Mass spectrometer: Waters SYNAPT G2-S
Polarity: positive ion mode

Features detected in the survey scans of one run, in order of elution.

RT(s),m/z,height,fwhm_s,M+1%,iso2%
345,325.8695,3.0e2,60,-,-
345,309.9395,2.9e2,23,-,-
345,462.7728,2.5e2,25,-,-
350,262.8619,7.0e2,21,-,-
350,331.8421,5.4e2,31,-,-
350,209.9385,5.2e2,71,-,-
350,345.8509,3.3e2,64,-,-
350,304.8932,3.2e2,41,-,-
350,418.7748,3.2e2,140,-,-
350,347.8130,3.1e2,23,-,-
350,156.0771,2.4e2,84,-,-
350,143.9589,2.3e2,36,-,-
350,424.8996,2.1e2,33,-,-
350,191.9177,2.0e2,36,-,-
354,141.9835,7.1e2,101,-,-
354,239.8748,6.6e2,71,-,-
354,282.9043,6.5e2,76,-,-
354,348.8860,6.0e2,361,-,-
354,192.9388,5.3e2,36,-,-
354,166.0349,3.9e2,109,-,-
354,318.8519,2.9e2,23,-,-
354,219.0581,2.7e2,28,-,-
354,340.8380,2.4e2,36,-,-
354,196.8896,2.4e2,44,-,-
358,213.1094,1.6e3,40,-,-
358,149.9069,1.3e3,452,-,-
358,357.8390,9.3e2,20,-,-
358,196.9124,5.0e2,112,-,-
358,209.9459,4.5e2,28,-,-
358,199.1803,4.4e2,140,-,-
358,437.8189,4.3e2,76,-,-
358,190.9469,2.8e2,25,-,-
358,263.8700,2.7e2,33,-,-
358,296.8390,2.4e2,41,-,-
362,240.8799,8.9e2,43,-,-
362,301.8498,8.0e2,28,-,-
362,270.9124,4.0e2,36,-,-
362,241.1046,3.9e2,28,-,-
362,292.0976,3.7e2,101,-,-
362,203.0646,3.5e2,43,-,-
362,496.3370,3.5e2,28,-,-
362,411.7563,2.9e2,56,-,-
362,405.8507,2.8e2,23,-,-
362,439.7898,2.7e2,28,-,-
367,291.8601,4.7e2,92,-,-
367,363.8195,2.5e2,81,-,-
367,299.8307,2.4e2,44,-,-
367,200.9274,1.7e2,36,-,-
370,349.1827,2.0e3,12,-,-
370,329.8474,6.7e2,40,-,-
370,131.0641,6.5e2,68,-,-
370,179.9175,5.0e2,197,-,-
370,385.8357,3.8e2,31,-,-
370,229.8912,3.6e2,51,-,-
370,255.8821,3.6e2,40,-,-
370,412.7990,3.5e2,73,-,-
373,191.9308,6.8e2,51,-,-
373,269.9080,5.5e2,40,-,-
373,552.7481,4.6e2,132,-,-
373,297.8737,4.1e2,147,-,-
373,186.9226,3.0e2,73,-,-
373,138.9852,2.6e2,43,-,-
373,101.9648,2.6e2,36,-,-
373,484.7652,2.1e2,36,-,-
378,414.2685,7.9e2,220,-,-
378,136.9313,7.6e2,274,-,-
378,222.9595,4.6e2,116,-,-
378,330.8475,3.9e2,53,-,-
378,396.7878,3.3e2,44,-,-
378,309.8554,3.1e2,35,-,-
378,110.0089,2.9e2,31,-,-
378,412.7652,2.6e2,21,-,-
378,425.7960,2.6e2,43,-,-
378,127.0401,2.4e2,20,-,-
378,477.7785,2.3e2,28,-,-
378,379.7888,2.2e2,25,-,-
382,357.8431,7.5e2,240,-,-
382,384.7670,5.6e2,51,-,-
382,401.8059,5.1e2,31,-,-
382,229.1407,3.4e2,188,-,-
382,162.9393,3.2e2,40,-,-
382,336.8659,2.1e2,41,-,-
386,375.8489,7.0e2,73,-,-
386,209.9405,5.7e2,56,-,-
386,453.7851,3.7e2,73,-,-
386,319.8537,3.6e2,44,-,-
386,282.9081,3.6e2,21,-,-
386,130.0502,3.2e2,28,-,-
386,131.9698,3.1e2,112,-,-
386,281.0537,3.0e2,36,-,-
386,292.8609,2.9e2,31,-,-
386,234.8857,2.4e2,40,-,-
390,234.8647,6.8e2,48,-,-
390,269.1353,4.4e2,25,-,-
390,328.8775,3.8e2,31,-,-
390,367.8010,3.6e2,25,-,-
390,295.8337,3.6e2,36,-,-
390,242.8851,3.0e2,89,-,-
395,156.0423,1.4e3,185,-,-
395,423.2183,1.1e3,20,-,-
395,193.9304,6.6e2,68,-,-
395,267.8798,3.7e2,25,-,-
395,156.9620,3.2e2,51,-,-
395,411.7933,3.0e2,44,-,-
395,338.8637,2.3e2,53,-,-
395,496.3358,2.1e2,28,-,-
395,142.9652,2.0e2,44,-,-
398,290.8583,1.3e3,393,-,-
398,401.2370,8.2e2,23,-,-
398,217.8599,7.6e2,92,-,-
398,242.9242,2.4e2,28,-,-
402,251.1257,9.6e2,36,-,-
402,123.0556,7.1e2,268,-,-
402,301.8457,6.2e2,71,-,-
402,280.8704,3.7e2,84,-,-
402,224.1285,3.4e2,81,-,-
402,168.9155,3.1e2,28,-,-
402,387.8356,3.1e2,28,-,-
402,273.8572,2.5e2,36,-,-
402,337.8570,2.2e2,20,-,-
406,245.8939,1.0e3,132,-,-
406,384.7725,8.4e2,32,48,-
406,357.8078,3.6e2,44,-,-
406,424.8943,3.5e2,84,-,-
406,303.0332,3.4e2,33,-,-
406,197.9121,2.9e2,88,-,-
406,424.7907,2.6e2,36,-,-
406,219.9300,2.5e2,73,-,-
410,308.8722,6.9e2,49,-,-
410,251.1237,5.5e2,61,-,-
410,311.8358,5.0e2,124,-,-
410,347.8557,4.7e2,25,-,-
410,170.9278,4.7e2,241,-,-
410,354.8698,4.1e2,61,-,-
410,186.9003,3.7e2,96,-,-
410,152.9804,3.0e2,28,-,-
410,267.1191,2.8e2,48,-,-
410,365.1068,2.4e2,36,-,-
410,198.9385,2.2e2,33,-,-
415,369.8322,1.1e3,112,-,-
415,445.2619,6.1e2,25,-,-
415,241.8861,5.6e2,32,-,-
415,289.8581,4.7e2,152,-,-
415,257.0662,3.3e2,36,-,-
415,389.8131,2.8e2,32,-,-
415,226.9127,2.4e2,53,-,-
418,292.8981,7.0e2,172,-,-
418,119.0892,5.4e2,112,-,-
418,461.7711,3.2e2,68,-,-
418,462.2876,3.1e2,20,-,-
418,439.7881,3.1e2,48,-,-
418,330.8477,2.8e2,23,-,-
423,778.1351,6.3e2,23,-,-
423,367.8284,5.7e2,81,-,-
423,243.8844,3.0e2,76,-,-
423,385.8049,2.9e2,36,-,-
423,252.9038,2.2e2,43,-,-
426,171.1492,8.8e2,373,-,-
426,117.9598,4.4e2,104,-,-
426,213.8885,4.4e2,99,-,-
426,286.9204,3.8e2,144,-,-
426,777.8727,3.7e2,23,-,-
426,156.0787,3.2e2,40,-,-
426,195.1227,3.1e2,68,-,-
426,165.9216,2.8e2,61,-,-
426,363.8687,2.6e2,35,-,-
426,467.7922,2.0e2,43,-,-
426,132.9045,1.9e2,28,-,-
430,102.0134,1.2e3,225,-,-
430,262.8597,8.4e2,23,-,-
430,141.0717,5.5e2,144,-,-
430,297.8373,5.4e2,73,-,-
430,777.8846,4.6e2,36,-,-
430,324.8308,4.6e2,69,-,-
430,777.6237,4.4e2,45,-,-
430,397.8312,2.6e2,88,-,-
430,211.0943,2.0e2,23,-,-
434,281.0988,3.9e2,149,-,-
434,430.9118,3.3e2,45,-,-
438,429.2418,5.0e2,76,-,-
438,270.9138,3.5e2,36,-,-
438,203.2232,3.2e2,48,-,-
438,409.8174,2.6e2,56,-,-
438,359.8348,1.9e2,28,-,-
443,758.9679,1.2e3,20,-,-
443,758.7700,8.5e2,20,-,-
443,434.7806,5.5e2,36,-,-
443,314.8448,4.4e2,136,-,-
443,134.9425,4.1e2,168,-,-
443,193.9163,3.5e2,136,-,-
443,236.9060,2.4e2,48,-,-
446,759.1657,7.2e2,20,-,-
446,239.8779,4.8e2,36,-,-
446,127.0388,3.2e2,28,-,-
451,259.1515,6.6e2,25,-,-
451,511.2634,5.1e2,20,-,-
451,232.8897,4.4e2,76,-,-
451,251.8714,3.6e2,48,-,-
451,188.9010,2.3e2,43,-,-
451,259.8812,2.3e2,20,-,-
454,429.2357,3.8e2,32,-,-
454,110.0094,3.5e2,76,-,-
454,397.7954,2.9e2,43,-,-
454,219.8604,2.6e2,49,-,-
458,235.0459,8.9e2,68,-,-
458,331.8432,5.9e2,60,-,-
458,247.8939,5.4e2,33,-,-
458,578.4185,4.9e2,33,-,-
458,157.8974,4.8e2,152,-,-
458,281.0485,3.9e2,16,-,-
458,194.9360,3.3e2,51,-,-
458,187.1258,3.1e2,40,-,-
458,234.9007,2.6e2,41,-,-
458,268.8786,2.6e2,64,-,-
458,212.8837,2.6e2,36,-,-
462,660.7666,1.8e3,36,-,-
462,770.5618,1.8e3,20,-,-
462,679.2070,1.3e3,28,-,-
462,661.0524,1.2e3,20,-,-
462,770.8888,1.2e3,28,-,-
462,792.0707,8.3e2,21,101,-
462,771.0622,7.9e2,32,-,-
462,679.3552,7.9e2,28,-,-
462,791.9061,7.7e2,13,108,-
462,792.2458,4.8e2,40,-,-
466,770.7241,1.3e3,25,-,-
466,218.9282,1.3e3,156,-,-
466,661.0631,1.3e3,32,-,-
466,770.9041,8.8e2,25,-,-
466,329.8447,7.5e2,125,-,-
466,710.2191,6.3e2,16,-,-
466,679.3432,6.2e2,25,-,-
466,661.1971,6.0e2,35,-,-
466,399.8015,6.0e2,60,-,-
466,185.8858,4.7e2,36,-,-
466,183.0964,4.1e2,56,-,-
466,217.8924,3.4e2,41,-,-
466,179.0634,3.2e2,60,-,-
466,124.0870,2.8e2,16,-,-
471,104.0091,4.4e2,169,-,-
471,280.8703,3.9e2,40,-,-
471,325.8327,3.7e2,33,-,-
471,469.7937,3.4e2,116,-,-
471,464.7782,3.2e2,32,-,-
471,234.8858,2.9e2,28,-,-
471,112.0523,2.7e2,48,-,-
471,386.8050,2.6e2,48,-,-
471,185.9281,2.5e2,32,-,-
474,678.9212,1.2e3,40,-,-
474,258.8870,6.8e2,77,-,-
474,555.2973,5.1e2,32,-,-
474,365.1045,3.5e2,109,-,-
474,367.8251,3.5e2,28,-,-
474,165.9126,3.3e2,28,-,-
474,367.8388,2.8e2,33,-,-
479,230.8899,1.1e3,212,-,-
479,314.8788,5.2e2,49,-,-
479,133.9115,3.2e2,25,-,-
479,255.8788,3.0e2,40,-,-
482,184.8860,1.5e3,133,-,-
482,309.9364,7.4e2,96,-,-
482,179.9903,7.2e2,345,-,-
482,126.9719,6.7e2,96,-,-
482,112.9673,4.8e2,141,-,-
482,207.0990,4.6e2,40,-,-
482,137.9647,3.9e2,53,-,-
482,424.8924,2.6e2,28,-,-
486,155.0703,1.6e3,20,-,-
486,111.0446,7.9e2,20,-,-
486,267.8758,6.6e2,113,-,-
486,360.8852,6.6e2,56,-,-
486,128.9715,5.0e2,109,-,-
486,385.8466,4.1e2,36,-,-
486,246.8920,4.0e2,101,-,-
486,131.9302,3.8e2,93,-,-
486,135.9921,3.8e2,169,-,-
491,335.8625,8.6e2,100,-,-
491,192.9400,5.4e2,41,-,-
491,209.1147,4.3e2,48,-,-
491,289.1615,3.9e2,45,-,-
494,269.9099,5.6e2,97,-,-
494,367.8341,5.5e2,45,-,-
494,348.8841,3.4e2,28,-,-
494,291.8577,3.3e2,64,-,-
494,181.9866,3.3e2,71,-,-
494,206.9479,3.2e2,36,-,-
499,441.7879,1.1e3,25,28,-
499,110.9608,4.7e2,88,-,-
499,325.1251,4.1e2,25,-,-
499,218.8684,4.1e2,68,-,-
499,210.9393,3.3e2,88,-,-
499,214.9492,3.2e2,36,-,-
499,461.7692,2.4e2,25,-,-
499,134.9427,2.0e2,36,-,-
502,188.9374,7.3e2,73,-,-
502,257.1474,5.9e2,93,-,-
502,111.9688,5.7e2,152,-,-
502,264.8636,4.1e2,28,-,-
502,345.8529,3.6e2,28,-,-
502,308.8733,3.6e2,76,-,-
502,419.7765,3.2e2,32,-,-
502,203.0636,3.0e2,15,-,-
502,411.7929,2.3e2,20,-,-
507,402.8092,5.7e2,172,-,-
507,209.9424,5.5e2,109,-,-
507,318.8563,4.3e2,45,-,-
507,223.9064,4.1e2,63,-,-
507,251.1273,3.9e2,28,-,-
507,401.8032,3.6e2,28,-,-
507,299.0553,3.4e2,40,-,-
511,308.8652,5.6e2,25,-,-
511,439.7892,3.5e2,71,-,-
511,336.8608,3.2e2,20,-,-
514,241.8846,7.6e2,65,-,-
514,219.0567,4.6e2,93,-,-
514,304.8934,4.0e2,45,-,-
514,156.9775,3.5e2,25,-,-
514,217.8911,3.3e2,48,-,-
519,100.9573,1.8e3,296,-,-
519,182.1901,1.4e3,20,-,-
519,295.8693,6.0e2,73,-,-
519,117.9601,5.3e2,76,-,-
519,168.9177,4.2e2,53,-,-
519,189.9627,3.6e2,76,-,-
519,367.9792,3.5e2,53,-,-
519,178.1234,3.3e2,101,-,-
519,297.8740,2.7e2,25,-,-
519,310.8717,2.6e2,73,-,-
522,115.9644,1.0e3,157,-,-
522,192.9302,7.9e2,28,-,-
522,125.9865,6.4e2,72,-,-
522,429.2360,4.5e2,73,-,-
522,262.8648,4.5e2,45,-,-
522,234.8997,2.2e2,28,-,-
527,227.8835,3.9e2,91,-,-
527,268.8761,2.7e2,48,-,-
530,269.9121,7.1e2,68,-,-
530,247.8867,6.0e2,25,-,-
530,331.8443,4.8e2,36,-,-
530,239.9567,2.9e2,73,-,-
535,302.0783,6.2e2,200,-,-
535,643.2830,6.1e2,133,-,-
535,282.9017,5.5e2,65,-,-
535,397.7967,5.2e2,48,-,-
535,243.1201,3.2e2,32,-,-
539,141.9842,7.4e2,28,-,-
539,399.8036,6.3e2,28,-,-
539,247.8944,5.2e2,53,-,-
539,295.8379,4.7e2,45,-,-
539,255.1193,4.1e2,32,-,-
539,287.1446,3.6e2,20,-,-
539,411.7925,2.3e2,32,-,-
542,429.2406,5.9e2,76,-,-
542,313.8845,4.7e2,32,-,-
542,198.9410,2.8e2,20,-,-
542,185.9278,2.7e2,65,-,-
547,117.9350,7.4e2,169,-,-
547,281.0997,2.7e2,40,-,-
550,141.9589,1.4e3,345,-,-
550,299.0579,5.3e2,43,-,-
550,219.0805,5.1e2,73,-,-
550,297.8356,5.0e2,96,-,-
550,157.0826,5.0e2,53,-,-
550,215.0399,3.4e2,48,-,-
550,334.8211,3.4e2,52,-,-
550,330.8491,3.2e2,32,-,-
555,317.8532,1.1e3,72,-,-
555,119.0891,6.9e2,68,-,-
555,295.8723,5.4e2,28,-,-
555,155.9825,4.9e2,48,-,-
555,329.1570,4.9e2,36,-,-
555,441.2968,3.5e2,32,-,-
555,236.0474,3.5e2,45,-,-
555,362.9254,3.2e2,33,-,-
559,156.0424,1.5e3,172,-,-
559,267.1566,9.2e2,25,-,-
559,114.9661,6.1e2,76,-,-
559,268.0210,4.6e2,96,-,-
563,319.0398,1.4e3,45,-,-
563,257.1442,6.2e2,43,-,-
563,329.8468,5.7e2,84,-,-
563,309.9355,5.4e2,80,-,-
563,345.9986,4.6e2,36,-,-
563,310.9857,2.9e2,35,-,-
567,191.9321,1.0e3,23,-,-
567,258.1494,8.3e2,76,-,-
567,414.2695,7.3e2,32,-,-
567,258.8853,6.6e2,80,-,-
567,347.8536,4.8e2,35,-,-
567,170.9286,3.8e2,56,-,-
567,102.9550,3.1e2,84,-,-
570,257.0652,9.8e2,60,-,-
570,375.0338,9.1e2,56,-,-
575,252.0252,1.0e3,15,-,-
575,369.0134,7.7e2,52,-,-
575,301.0291,6.1e2,52,-,-
698,272.9358,2.0e3,54,-,-
698,555.2911,1.5e3,17,-,-
703,115.9645,1.3e3,80,-,-
707,385.2357,1.4e3,24,-,-
